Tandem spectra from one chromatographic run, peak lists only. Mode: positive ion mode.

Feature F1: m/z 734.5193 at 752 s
734.520 (1000)
622.387 (109)
492.327 (99)
432.225 (88)
348.184 (87)
561.343 (75)
731.544 (70)
404.249 (66)
259.099 (63)
453.246 (56)

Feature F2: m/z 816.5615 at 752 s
816.560 (1000)
813.563 (901)
814.557 (595)
323.114 (500)
305.104 (457)
759.511 (252)
259.098 (212)
760.498 (185)
379.172 (143)
647.377 (138)

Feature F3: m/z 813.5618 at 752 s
813.558 (1000)
756.543 (178)
753.537 (162)
704.431 (159)
323.113 (144)
259.091 (108)
701.459 (107)
737.515 (107)
362.161 (91)
759.493 (91)

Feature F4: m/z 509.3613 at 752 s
509.360 (1000)
469.333 (281)
397.233 (193)
262.250 (157)
472.440 (121)
491.464 (121)
490.459 (119)
470.323 (90)
263.259 (83)
507.333 (81)

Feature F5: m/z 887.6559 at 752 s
887.659 (1000)
776.536 (130)
301.211 (114)
883.617 (114)
885.591 (112)
825.575 (109)
349.170 (98)
117.092 (91)
303.124 (91)
775.528 (91)

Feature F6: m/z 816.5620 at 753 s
816.560 (1000)
323.113 (512)
814.559 (371)
305.103 (346)
813.561 (270)
759.503 (258)
259.096 (255)
287.091 (156)
760.501 (133)
283.117 (130)

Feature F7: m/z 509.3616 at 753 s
509.360 (1000)
397.236 (246)
490.454 (139)
469.325 (78)
262.256 (62)
175.089 (57)
506.460 (57)
492.476 (56)
255.229 (55)
120.087 (52)

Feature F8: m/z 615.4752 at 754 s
177.089 (1000)
193.119 (444)
469.350 (431)
337.233 (371)
309.205 (326)
381.260 (251)
497.381 (220)
470.354 (151)
613.448 (134)
194.119 (124)

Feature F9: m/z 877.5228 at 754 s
877.525 (1000)
463.297 (251)
388.179 (179)
874.584 (174)
875.562 (160)
305.141 (152)
401.270 (151)
594.290 (145)
406.179 (140)
536.272 (135)

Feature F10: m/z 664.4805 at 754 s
664.479 (1000)
278.137 (191)
552.349 (185)
324.144 (159)
662.492 (151)
380.205 (110)
440.230 (109)
260.127 (91)
316.189 (90)
436.271 (79)

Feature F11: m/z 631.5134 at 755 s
631.510 (1000)
191.178 (492)
273.259 (331)
409.185 (253)
163.145 (193)
521.313 (152)
613.505 (129)
203.179 (123)
149.134 (121)
175.144 (117)

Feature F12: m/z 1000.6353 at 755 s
1000.632 (1000)
941.643 (129)
340.192 (95)
444.206 (93)
426.187 (92)
355.059 (79)
404.201 (77)
940.614 (75)
381.190 (66)
479.281 (64)

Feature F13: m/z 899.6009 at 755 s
899.596 (1000)
563.230 (383)
897.629 (336)
842.580 (335)
406.183 (249)
349.126 (236)
840.562 (236)
430.374 (230)
620.289 (227)
619.295 (184)

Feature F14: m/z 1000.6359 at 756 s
1000.632 (1000)
940.614 (182)
444.199 (137)
426.190 (131)
398.195 (121)
942.648 (84)
416.209 (78)
941.625 (72)
943.619 (72)
830.490 (51)

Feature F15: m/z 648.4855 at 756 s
648.484 (1000)
286.143 (334)
190.122 (256)
378.228 (249)
264.269 (127)
406.226 (127)
304.158 (121)
332.225 (121)
191.179 (119)
262.255 (117)

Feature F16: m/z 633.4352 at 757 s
633.435 (1000)
521.311 (225)
631.509 (213)
523.323 (179)
631.446 (106)
409.182 (101)
522.308 (83)
371.201 (72)
191.180 (66)
175.147 (62)

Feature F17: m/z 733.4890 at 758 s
733.487 (1000)
279.088 (156)
621.361 (148)
730.522 (87)
561.341 (83)
673.465 (81)
235.097 (72)
622.367 (71)
207.101 (61)
731.526 (49)

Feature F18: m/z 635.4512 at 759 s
635.449 (1000)
633.438 (289)
523.324 (188)
521.309 (55)
411.196 (50)
522.309 (39)
524.330 (35)
353.225 (35)
632.509 (27)
579.386 (23)

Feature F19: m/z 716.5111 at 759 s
716.509 (1000)
335.219 (424)
712.545 (147)
519.366 (131)
713.529 (127)
336.219 (121)
391.279 (114)
463.299 (93)
207.142 (87)
515.381 (86)

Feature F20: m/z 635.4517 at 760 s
635.449 (1000)
633.465 (470)
523.324 (135)
524.324 (56)
353.229 (54)
521.304 (51)
465.244 (42)
409.182 (37)
632.457 (32)
205.198 (31)

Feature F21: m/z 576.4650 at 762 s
531.407 (1000)
532.410 (643)
533.407 (227)
104.999 (222)
273.190 (167)
574.450 (130)
534.419 (112)
345.211 (102)
573.499 (95)
234.114 (86)

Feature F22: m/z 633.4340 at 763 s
633.436 (1000)
631.439 (183)
521.303 (163)
631.502 (108)
522.311 (93)
578.375 (91)
630.435 (73)
104.997 (70)
531.411 (63)
195.064 (56)

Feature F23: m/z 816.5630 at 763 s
816.556 (1000)
323.113 (423)
305.103 (323)
293.173 (311)
259.098 (297)
287.093 (288)
814.555 (284)
283.116 (210)
813.549 (204)
647.361 (196)

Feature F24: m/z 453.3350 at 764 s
453.335 (1000)
187.036 (402)
188.039 (81)
451.213 (39)
189.091 (29)
206.050 (23)
201.081 (21)

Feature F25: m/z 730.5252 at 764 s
279.086 (1000)
730.521 (994)
673.463 (528)
297.097 (468)
233.081 (435)
561.340 (420)
261.075 (386)
728.508 (341)
251.091 (247)
621.356 (213)

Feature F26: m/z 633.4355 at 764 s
633.431 (1000)
521.304 (291)
409.181 (196)
631.434 (167)
522.307 (103)
631.540 (99)
630.482 (87)
523.320 (85)
128.108 (73)
411.184 (71)

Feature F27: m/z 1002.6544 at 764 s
1002.646 (1000)
1000.628 (402)
404.200 (211)
942.627 (182)
358.198 (148)
398.196 (148)
941.644 (137)
998.674 (114)
444.201 (112)
920.661 (94)

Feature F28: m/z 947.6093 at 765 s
947.604 (1000)
944.642 (323)
146.118 (309)
887.583 (224)
888.584 (208)
944.548 (178)
943.520 (170)
945.635 (157)
775.457 (153)
776.459 (130)

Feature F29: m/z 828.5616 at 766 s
828.559 (1000)
374.161 (179)
334.165 (136)
768.539 (99)
770.551 (94)
769.541 (82)
656.410 (77)
718.449 (56)
658.428 (45)
328.155 (44)

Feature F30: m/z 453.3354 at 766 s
453.333 (1000)
187.037 (504)
188.038 (80)
205.043 (48)
451.211 (31)
160.060 (29)
189.097 (26)
451.361 (20)

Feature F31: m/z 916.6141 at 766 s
916.613 (1000)
914.595 (641)
856.592 (153)
360.180 (87)
378.190 (85)
854.569 (80)
913.624 (80)
314.173 (75)
332.186 (59)
321.136 (58)

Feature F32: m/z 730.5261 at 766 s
279.087 (1000)
730.521 (621)
233.079 (435)
673.463 (290)
251.090 (244)
297.097 (233)
261.075 (229)
728.507 (225)
561.337 (164)
727.514 (148)

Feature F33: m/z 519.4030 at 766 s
519.401 (1000)
237.146 (80)
517.364 (40)
323.287 (31)
517.428 (31)
449.350 (21)
477.352 (14)
238.161 (14)

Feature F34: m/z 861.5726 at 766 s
861.565 (1000)
801.544 (228)
689.427 (127)
351.108 (117)
690.424 (114)
858.602 (106)
577.292 (78)
746.509 (78)
802.548 (76)
448.203 (74)

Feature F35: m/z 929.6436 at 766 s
929.640 (1000)
869.618 (298)
593.273 (277)
653.293 (254)
607.256 (213)
565.243 (195)
566.273 (142)
608.263 (111)
870.614 (111)
563.365 (97)

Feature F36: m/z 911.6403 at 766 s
911.635 (1000)
856.588 (523)
378.190 (414)
360.180 (412)
418.185 (374)
314.177 (363)
854.569 (290)
591.252 (265)
332.185 (262)
855.593 (230)

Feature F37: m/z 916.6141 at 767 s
916.610 (1000)
914.594 (343)
856.584 (126)
321.133 (118)
857.595 (106)
360.183 (90)
378.191 (71)
314.173 (60)
332.185 (53)
342.169 (44)

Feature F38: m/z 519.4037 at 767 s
519.401 (1000)
237.146 (182)
517.369 (73)
334.159 (36)
477.349 (36)
238.151 (35)
517.537 (35)
365.061 (30)
516.429 (23)
95.082 (22)

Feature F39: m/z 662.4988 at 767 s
662.495 (1000)
550.368 (184)
420.308 (128)
466.311 (72)
336.178 (65)
337.165 (62)
308.184 (47)
659.485 (42)
551.376 (42)
420.239 (41)

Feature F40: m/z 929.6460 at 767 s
929.640 (1000)
869.621 (237)
653.289 (187)
654.298 (133)
870.623 (130)
565.240 (126)
593.273 (107)
871.628 (107)
122.096 (99)
607.258 (92)

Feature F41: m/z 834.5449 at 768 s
831.577 (1000)
834.543 (654)
830.573 (611)
295.118 (462)
832.586 (339)
277.106 (293)
334.162 (198)
249.112 (187)
773.513 (124)
296.122 (103)

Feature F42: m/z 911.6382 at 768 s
911.637 (1000)
856.583 (961)
378.191 (584)
376.178 (542)
415.223 (405)
855.601 (403)
312.163 (320)
418.188 (302)
848.644 (300)
742.447 (287)

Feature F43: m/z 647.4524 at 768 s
647.449 (1000)
535.323 (234)
536.329 (59)
423.199 (58)
286.144 (38)
304.154 (23)
190.120 (23)
405.187 (21)
322.163 (20)
537.331 (20)

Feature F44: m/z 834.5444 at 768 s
831.579 (1000)
834.540 (884)
830.574 (686)
832.582 (560)
295.116 (431)
277.107 (394)
771.556 (252)
296.118 (185)
249.112 (174)
259.099 (164)

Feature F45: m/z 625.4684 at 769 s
253.070 (1000)
309.133 (771)
181.050 (589)
310.134 (404)
163.075 (343)
383.205 (342)
207.066 (333)
327.144 (330)
235.060 (306)
439.263 (231)

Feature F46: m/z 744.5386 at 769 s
744.535 (1000)
742.521 (476)
122.095 (347)
632.413 (316)
288.159 (158)
253.104 (151)
251.090 (139)
633.417 (137)
684.511 (109)
631.397 (106)

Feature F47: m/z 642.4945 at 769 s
535.324 (1000)
383.208 (517)
253.070 (355)
235.059 (349)
423.198 (344)
309.131 (324)
181.051 (308)
327.145 (214)
207.064 (202)
209.083 (193)

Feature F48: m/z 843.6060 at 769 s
843.604 (1000)
783.581 (249)
671.458 (179)
323.159 (156)
784.589 (135)
217.102 (129)
193.132 (127)
567.295 (116)
566.304 (112)
649.480 (100)

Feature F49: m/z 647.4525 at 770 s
647.449 (1000)
535.325 (144)
536.324 (39)
423.200 (35)
537.336 (19)
213.074 (18)
591.388 (13)
479.260 (8)
424.202 (8)
461.251 (7)

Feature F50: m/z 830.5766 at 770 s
830.573 (1000)
828.558 (472)
770.551 (147)
295.117 (144)
334.164 (120)
277.107 (92)
658.428 (80)
771.555 (70)
352.175 (63)
768.539 (62)

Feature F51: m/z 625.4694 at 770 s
253.071 (1000)
309.134 (774)
181.049 (717)
207.065 (626)
327.144 (544)
235.059 (534)
383.206 (400)
163.075 (345)
254.074 (308)
213.076 (282)

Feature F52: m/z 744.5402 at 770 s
744.535 (1000)
742.524 (741)
630.398 (247)
632.410 (170)
251.093 (124)
687.477 (105)
520.287 (102)
205.088 (101)
352.175 (97)
122.096 (88)

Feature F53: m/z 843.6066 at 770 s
843.604 (1000)
783.588 (319)
323.161 (168)
784.590 (140)
217.105 (101)
671.468 (100)
762.606 (83)
785.583 (83)
567.298 (78)
425.180 (78)

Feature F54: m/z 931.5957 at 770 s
931.595 (1000)
929.648 (639)
593.269 (456)
607.252 (289)
565.246 (238)
885.555 (220)
869.617 (205)
503.246 (191)
928.673 (190)
606.254 (186)

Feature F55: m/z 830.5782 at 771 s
830.574 (1000)
770.552 (189)
828.559 (185)
334.165 (119)
658.429 (88)
288.160 (84)
771.559 (76)
295.118 (67)
306.171 (66)
277.107 (54)

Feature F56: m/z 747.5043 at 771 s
747.502 (1000)
251.091 (367)
744.534 (139)
205.086 (131)
252.095 (85)
745.540 (85)
687.481 (83)
575.356 (78)
635.376 (64)
269.104 (62)

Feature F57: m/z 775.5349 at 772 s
775.530 (1000)
663.404 (160)
551.277 (96)
664.415 (88)
773.581 (86)
146.118 (58)
773.524 (57)
663.481 (46)
771.582 (44)
533.275 (42)

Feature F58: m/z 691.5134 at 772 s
691.510 (1000)
689.500 (271)
411.269 (115)
417.283 (79)
688.684 (76)
353.229 (69)
323.291 (63)
545.686 (62)
521.393 (59)
689.589 (58)

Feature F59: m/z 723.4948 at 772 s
251.092 (1000)
723.491 (557)
269.102 (541)
499.242 (425)
205.085 (392)
381.227 (311)
611.367 (225)
294.132 (224)
666.531 (222)
424.267 (220)

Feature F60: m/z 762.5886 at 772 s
762.587 (1000)
650.465 (212)
492.336 (138)
201.089 (137)
539.356 (121)
382.226 (120)
759.599 (117)
758.507 (101)
758.581 (99)
448.339 (91)

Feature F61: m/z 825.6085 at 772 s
334.165 (1000)
770.553 (905)
288.158 (526)
658.425 (451)
768.535 (402)
242.151 (308)
710.533 (297)
316.153 (290)
374.162 (254)
771.558 (251)

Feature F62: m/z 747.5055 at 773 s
747.504 (1000)
251.093 (446)
205.087 (121)
687.480 (116)
575.357 (100)
744.539 (89)
269.103 (76)
252.096 (65)
233.081 (65)
635.374 (62)

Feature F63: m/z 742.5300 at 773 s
251.092 (1000)
742.524 (751)
205.086 (238)
269.102 (224)
575.355 (202)
687.477 (141)
630.398 (138)
381.229 (131)
635.375 (116)
684.516 (103)

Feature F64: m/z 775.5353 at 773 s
775.533 (1000)
663.408 (293)
773.587 (140)
664.417 (102)
146.119 (63)
771.585 (58)
243.087 (55)
551.277 (51)
533.273 (51)
772.577 (51)

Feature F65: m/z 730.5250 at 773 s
730.519 (1000)
294.132 (405)
667.534 (332)
727.517 (227)
728.523 (217)
666.534 (192)
726.552 (191)
269.104 (190)
293.170 (181)
382.226 (181)

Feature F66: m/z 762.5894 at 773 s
762.585 (1000)
362.202 (166)
650.466 (147)
539.341 (146)
538.336 (130)
494.351 (108)
606.478 (105)
262.143 (98)
288.125 (90)
184.095 (88)

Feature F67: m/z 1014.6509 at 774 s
1014.647 (1000)
416.207 (292)
954.635 (227)
842.493 (161)
434.215 (135)
956.640 (126)
955.657 (122)
934.686 (101)
349.128 (99)
1012.715 (98)

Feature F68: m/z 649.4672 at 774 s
649.466 (1000)
647.450 (727)
213.076 (238)
535.329 (148)
589.445 (122)
477.321 (102)
195.066 (95)
423.202 (73)
365.192 (65)
537.339 (59)

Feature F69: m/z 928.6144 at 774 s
928.614 (1000)
390.191 (125)
868.597 (105)
372.182 (79)
869.600 (78)
326.175 (59)
344.186 (59)
926.668 (52)
327.177 (46)
354.169 (43)

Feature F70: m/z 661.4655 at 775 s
661.467 (1000)
269.101 (384)
659.491 (255)
251.092 (186)
658.506 (137)
549.342 (118)
507.330 (110)
308.151 (82)
327.169 (81)
489.324 (80)

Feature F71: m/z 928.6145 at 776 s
928.613 (1000)
868.589 (173)
390.192 (163)
372.181 (146)
344.184 (131)
326.173 (72)
354.171 (65)
869.596 (63)
391.197 (58)
327.178 (47)

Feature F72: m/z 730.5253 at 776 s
730.523 (1000)
293.171 (337)
250.143 (317)
208.131 (213)
207.133 (136)
194.127 (130)
251.143 (129)
269.102 (126)
727.521 (119)
270.107 (118)

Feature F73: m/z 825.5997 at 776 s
825.593 (1000)
477.316 (309)
334.167 (256)
770.560 (150)
361.207 (130)
486.355 (124)
332.149 (120)
478.317 (110)
269.102 (109)
352.175 (96)

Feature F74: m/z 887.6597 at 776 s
887.658 (1000)
885.553 (188)
607.254 (159)
146.118 (102)
775.529 (95)
608.267 (83)
885.624 (80)
316.151 (76)
884.587 (73)
175.139 (72)

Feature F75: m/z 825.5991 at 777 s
825.598 (1000)
477.320 (427)
486.356 (257)
332.152 (202)
350.158 (198)
317.228 (177)
768.540 (157)
478.326 (155)
389.208 (149)
288.160 (142)

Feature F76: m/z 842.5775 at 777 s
842.576 (1000)
346.165 (181)
782.557 (138)
318.170 (116)
300.161 (107)
122.097 (102)
567.299 (99)
783.560 (78)
347.166 (69)
839.614 (64)

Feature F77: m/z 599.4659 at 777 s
599.464 (1000)
597.451 (253)
122.097 (164)
597.596 (161)
597.308 (96)
596.592 (89)
378.185 (88)
283.266 (85)
264.274 (82)
421.419 (73)

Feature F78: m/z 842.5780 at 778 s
842.577 (1000)
346.167 (237)
782.556 (104)
364.177 (98)
318.170 (94)
300.159 (90)
783.561 (70)
347.167 (69)
670.431 (67)
319.173 (55)

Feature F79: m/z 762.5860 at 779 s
760.532 (1000)
762.582 (833)
538.339 (206)
548.398 (141)
650.464 (141)
436.258 (136)
648.410 (134)
759.578 (131)
549.405 (117)
649.403 (111)

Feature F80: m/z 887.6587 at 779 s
887.655 (1000)
885.559 (164)
146.118 (160)
609.264 (137)
775.527 (124)
776.546 (110)
540.213 (106)
884.532 (104)
883.506 (100)
884.592 (99)

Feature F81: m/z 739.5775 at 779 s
308.150 (1000)
684.518 (929)
572.393 (542)
632.414 (499)
575.432 (460)
244.133 (436)
262.145 (436)
630.389 (424)
269.103 (383)
290.140 (348)

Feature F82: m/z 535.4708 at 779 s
535.471 (1000)
533.469 (95)
231.217 (94)
447.207 (86)
97.117 (84)
130.160 (72)
532.562 (69)
471.808 (61)
533.278 (61)
282.279 (58)

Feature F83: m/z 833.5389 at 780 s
833.538 (1000)
831.592 (658)
295.117 (507)
830.575 (465)
277.108 (434)
259.096 (231)
346.161 (139)
829.585 (134)
231.103 (118)
278.109 (115)

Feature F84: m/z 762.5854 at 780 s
760.532 (1000)
762.586 (811)
346.164 (248)
759.583 (184)
364.178 (172)
538.337 (166)
652.464 (161)
539.330 (158)
548.391 (158)
494.353 (156)

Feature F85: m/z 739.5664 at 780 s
308.150 (1000)
739.559 (972)
684.517 (941)
575.427 (760)
572.394 (676)
251.093 (625)
630.399 (525)
632.416 (454)
381.224 (352)
737.509 (304)

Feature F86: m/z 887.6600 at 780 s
887.652 (1000)
775.534 (259)
540.217 (234)
883.529 (211)
884.514 (194)
885.534 (150)
713.368 (124)
776.492 (116)
162.130 (110)
777.555 (102)

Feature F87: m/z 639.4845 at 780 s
225.076 (1000)
197.080 (259)
179.072 (255)
151.074 (213)
467.338 (167)
207.063 (163)
226.077 (156)
468.338 (129)
355.210 (91)
337.200 (90)

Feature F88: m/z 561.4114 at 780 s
561.409 (1000)
559.380 (261)
559.515 (82)
335.229 (76)
449.283 (73)
321.270 (66)
493.288 (66)
189.158 (55)
191.182 (55)
337.170 (48)

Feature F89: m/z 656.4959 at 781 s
225.075 (1000)
549.338 (553)
467.337 (392)
179.070 (361)
197.081 (266)
437.213 (256)
544.361 (161)
377.189 (160)
151.075 (149)
489.322 (131)

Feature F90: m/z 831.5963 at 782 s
831.593 (1000)
829.591 (476)
295.117 (213)
828.562 (186)
259.095 (185)
334.166 (155)
346.168 (140)
277.107 (127)
316.162 (125)
719.466 (113)

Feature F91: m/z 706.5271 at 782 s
706.525 (1000)
306.131 (198)
703.482 (159)
550.415 (122)
179.067 (117)
594.396 (111)
703.365 (108)
551.408 (103)
595.396 (101)
393.282 (99)

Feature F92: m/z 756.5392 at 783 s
756.538 (1000)
320.149 (244)
122.097 (145)
118.122 (142)
696.519 (122)
256.133 (118)
584.390 (114)
246.148 (97)
585.388 (94)
364.175 (93)

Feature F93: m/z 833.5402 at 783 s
831.593 (1000)
833.537 (845)
295.119 (526)
346.160 (414)
277.106 (386)
249.111 (299)
364.169 (258)
830.577 (256)
259.096 (219)
328.153 (218)

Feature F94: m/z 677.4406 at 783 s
677.441 (1000)
675.574 (141)
123.115 (127)
675.477 (122)
338.153 (108)
128.128 (91)
156.184 (87)
636.377 (82)
128.032 (64)
674.472 (64)

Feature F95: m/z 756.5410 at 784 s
756.538 (1000)
320.149 (435)
584.392 (138)
696.513 (132)
274.143 (105)
321.151 (104)
644.411 (104)
302.138 (94)
122.096 (92)
697.521 (79)

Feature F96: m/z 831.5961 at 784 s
831.595 (1000)
829.586 (280)
295.119 (171)
277.107 (148)
719.473 (144)
320.146 (106)
259.097 (91)
296.119 (88)
828.631 (85)
720.459 (83)

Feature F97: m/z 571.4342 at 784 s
571.432 (1000)
569.452 (101)
333.156 (98)
569.218 (86)
568.437 (84)
251.159 (83)
297.239 (73)
569.393 (60)
345.234 (58)
569.321 (58)

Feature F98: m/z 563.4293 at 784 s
563.428 (1000)
561.385 (204)
524.264 (120)
140.143 (109)
548.537 (107)
235.203 (102)
123.113 (83)
560.378 (80)
560.430 (77)
208.210 (70)

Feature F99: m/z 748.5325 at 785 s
748.530 (1000)
688.510 (301)
251.091 (293)
320.149 (285)
575.352 (178)
205.085 (167)
450.286 (139)
687.474 (127)
274.141 (109)
562.406 (108)

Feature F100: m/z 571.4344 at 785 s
571.433 (1000)
343.229 (84)
569.312 (76)
568.430 (70)
569.398 (64)
292.175 (52)
259.184 (48)

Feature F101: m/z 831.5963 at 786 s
831.594 (1000)
829.587 (216)
719.481 (191)
720.480 (145)
450.288 (144)
828.607 (113)
267.084 (105)
302.140 (101)
277.113 (90)
334.165 (89)

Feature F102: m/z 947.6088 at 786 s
947.608 (1000)
944.642 (335)
945.644 (334)
146.118 (242)
359.110 (232)
377.123 (195)
147.120 (115)
395.129 (112)
217.101 (111)
331.127 (101)

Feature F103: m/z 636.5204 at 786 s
225.076 (1000)
207.067 (719)
264.121 (641)
355.212 (602)
282.133 (476)
337.199 (439)
243.084 (288)
161.059 (244)
467.333 (239)
226.078 (237)

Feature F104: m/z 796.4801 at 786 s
796.480 (1000)
400.083 (523)
514.202 (444)
624.331 (381)
512.208 (357)
513.209 (276)
402.082 (253)
626.330 (252)
320.148 (191)
625.337 (174)

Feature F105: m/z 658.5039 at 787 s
658.502 (1000)
225.076 (872)
207.065 (260)
549.341 (247)
489.318 (242)
546.376 (220)
601.443 (149)
377.194 (133)
179.070 (127)
434.253 (123)

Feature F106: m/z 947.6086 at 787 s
947.606 (1000)
944.646 (588)
377.124 (321)
945.651 (252)
943.649 (206)
146.118 (201)
887.601 (181)
888.603 (171)
337.131 (135)
944.530 (123)

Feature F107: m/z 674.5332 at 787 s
320.151 (1000)
671.524 (849)
450.286 (690)
282.135 (476)
190.169 (468)
115.133 (452)
179.125 (452)
292.157 (452)
228.132 (405)
165.093 (389)

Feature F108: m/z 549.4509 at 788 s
549.450 (1000)
298.347 (72)
299.349 (31)
366.119 (27)
530.497 (22)
547.411 (20)
547.342 (20)
274.251 (19)
539.886 (18)
547.504 (17)

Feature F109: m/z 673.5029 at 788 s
673.502 (1000)
177.093 (144)
497.386 (117)
193.119 (116)
320.149 (116)
284.123 (115)
256.136 (71)
669.488 (67)
302.133 (63)
671.510 (60)

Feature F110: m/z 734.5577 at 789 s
320.150 (1000)
274.141 (289)
228.136 (268)
575.429 (234)
321.150 (226)
246.150 (219)
256.135 (212)
731.566 (208)
450.290 (188)
338.156 (169)

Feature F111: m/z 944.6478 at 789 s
944.647 (1000)
942.637 (529)
941.647 (463)
377.121 (422)
395.140 (302)
888.604 (207)
349.133 (200)
887.586 (176)
884.618 (171)
337.132 (156)

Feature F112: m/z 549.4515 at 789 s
549.450 (1000)
298.348 (23)
253.221 (12)
299.350 (12)
546.394 (10)
321.240 (9)
163.046 (9)
217.194 (9)
532.518 (9)
547.435 (8)

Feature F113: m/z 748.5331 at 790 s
748.535 (1000)
146.118 (668)
320.149 (522)
251.090 (377)
450.286 (271)
562.411 (246)
563.414 (238)
274.140 (231)
674.533 (222)
256.134 (216)

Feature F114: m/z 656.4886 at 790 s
656.486 (1000)
225.077 (459)
544.359 (396)
545.371 (257)
207.067 (248)
432.237 (232)
546.375 (228)
489.323 (215)
243.088 (185)
133.065 (181)

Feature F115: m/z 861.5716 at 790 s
861.573 (1000)
859.503 (350)
858.604 (274)
859.608 (196)
146.118 (163)
857.554 (156)
311.110 (130)
801.552 (127)
804.583 (125)
458.258 (118)

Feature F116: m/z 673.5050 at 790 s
673.504 (1000)
177.088 (952)
193.120 (479)
409.292 (381)
337.234 (367)
497.382 (338)
265.177 (182)
266.179 (182)
498.384 (179)
338.240 (177)

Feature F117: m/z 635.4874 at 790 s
635.486 (1000)
353.230 (191)
225.075 (111)
633.481 (93)
355.210 (87)
207.064 (70)
337.204 (59)
264.120 (54)
280.117 (54)
633.420 (53)

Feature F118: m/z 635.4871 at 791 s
635.486 (1000)
353.229 (103)
632.520 (99)
282.156 (89)
262.113 (60)
632.441 (57)
263.135 (55)
354.239 (55)

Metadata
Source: Cyanobacteria
Instrument: maXis
Preparation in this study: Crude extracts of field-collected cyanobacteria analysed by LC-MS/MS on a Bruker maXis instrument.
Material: field-collected marine cyanobacteria crude extract
Method: maXis LC-MS/MS
Data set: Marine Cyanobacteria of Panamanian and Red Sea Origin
